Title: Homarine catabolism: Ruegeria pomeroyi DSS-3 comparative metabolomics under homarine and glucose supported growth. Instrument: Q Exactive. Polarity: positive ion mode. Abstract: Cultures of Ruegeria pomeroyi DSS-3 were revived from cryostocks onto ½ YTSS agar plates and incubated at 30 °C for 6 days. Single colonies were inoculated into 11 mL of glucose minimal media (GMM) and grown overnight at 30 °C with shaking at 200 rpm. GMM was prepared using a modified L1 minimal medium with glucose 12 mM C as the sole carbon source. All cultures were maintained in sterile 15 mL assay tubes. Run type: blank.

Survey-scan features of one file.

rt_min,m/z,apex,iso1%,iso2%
16.63,100.0761,1.2e5,-,-
16.63,143.0485,4.6e4,-,-
16.66,139.0503,1.6e4,-,-
16.66,301.9771,1.4e4,-,-
16.67,268.8932,2.2e4,-,-
16.69,122.9700,2.2e4,-,-
16.77,234.9178,2.3e4,-,-
16.80,223.9544,1.8e4,-,-
16.82,420.3317,1.7e4,-,-
16.83,165.0636,1.5e4,-,-
16.85,275.9280,1.7e4,-,-
16.86,231.9830,1.8e4,-,-
16.86,204.9131,1.5e4,-,-
16.88,267.9765,1.5e4,-,-
16.90,138.0914,7.4e4,-,-
16.90,117.1025,1.5e4,-,-
16.91,179.0353,2.7e4,-,-
16.91,156.9907,2.0e4,-,-
16.91,226.1591,1.8e4,-,-
16.93,198.0091,1.9e4,-,-
16.98,120.9725,1.2e5,-,-
16.98,112.0621,4.1e4,-,-
16.98,108.0578,1.9e4,-,-
16.98,237.9873,1.7e4,-,-
16.98,269.0105,1.6e4,-,-
16.99,120.0559,1.7e4,-,-
17.02,95.0496,4.2e4,-,-
17.04,186.9441,1.3e5,-,-
17.06,110.0604,1.7e4,-,-
17.06,126.0915,1.5e4,-,-
17.07,94.0456,1.2e5,-,-
17.07,91.0422,1.5e4,-,-
17.10,136.9463,2.4e4,-,-
17.17,317.0781,1.5e4,-,-
17.18,111.0687,1.0e5,-,-
17.18,158.0772,3.0e4,-,-
17.18,219.9893,2.9e4,-,-
17.23,154.9479,1.8e4,-,-
17.28,187.9448,2.3e4,-,-
17.31,114.0553,1.5e4,-,-
17.37,211.1694,1.9e4,-,-
17.37,149.0598,1.5e4,-,-
17.39,113.0713,1.4e5,-,-
17.39,100.0874,1.4e5,-,-
17.39,112.0873,1.3e5,-,-
17.39,127.0868,1.3e5,-,-
17.39,140.0819,1.3e5,-,-
17.39,76.0764,1.2e5,-,-
17.39,99.0922,1.1e5,-,-
17.39,126.0664,1.0e5,-,-
17.39,162.0087,9.5e4,-,-
17.39,117.1138,9.5e4,-,-
17.39,100.0510,9.2e4,-,-
17.39,124.0871,8.3e4,-,-
17.39,114.0665,8.1e4,-,-
17.39,103.0507,7.9e4,-,-
17.39,113.1077,6.7e4,-,-
17.39,111.0556,6.1e4,-,-
17.39,154.0975,5.9e4,-,-
17.39,106.0866,5.8e4,-,-
17.39,129.0661,5.5e4,-,-
17.39,132.0769,5.3e4,-,-
17.39,88.0511,5.0e4,-,-
17.39,136.0870,5.0e4,-,-
17.39,112.0509,4.8e4,-,-
17.39,156.0768,4.7e4,-,-
17.39,133.0973,4.6e4,-,-
17.39,119.0826,4.2e4,-,-
17.39,115.0506,4.1e4,-,-
17.39,131.1180,3.9e4,-,-
17.39,180.1091,3.9e4,-,-
17.39,164.0069,3.6e4,-,-
17.39,92.0711,3.6e4,-,-
17.39,108.0560,3.3e4,-,-
17.39,152.0820,3.0e4,-,-
17.39,127.0504,2.9e4,-,-
17.39,130.0612,2.9e4,-,-
17.39,153.9573,2.6e4,-,-
17.39,150.1026,2.4e4,-,-
17.39,128.0708,2.4e4,-,-
17.39,103.9561,2.2e4,-,-
17.39,72.0451,1.8e4,-,-
17.39,155.1179,1.7e4,-,-
17.39,137.0823,1.6e4,-,-
17.39,153.0771,1.5e4,-,-
17.39,137.0710,1.5e4,-,-
17.40,252.9158,1.5e4,-,-
17.47,203.9558,9.2e4,-,-
17.47,96.0561,2.8e4,-,-
17.47,107.0607,1.5e4,-,-
17.48,112.0621,4.1e4,-,-
17.48,187.9781,1.7e4,-,-
17.48,120.0558,1.5e4,-,-
17.58,178.9030,2.5e4,-,-
17.63,126.0414,1.5e4,-,-
17.64,239.9642,2.7e4,-,-
17.64,130.9330,1.5e4,-,-
17.66,95.0496,4.7e4,-,-
17.66,187.9448,1.9e4,-,-
17.67,100.1125,1.2e5,-,-
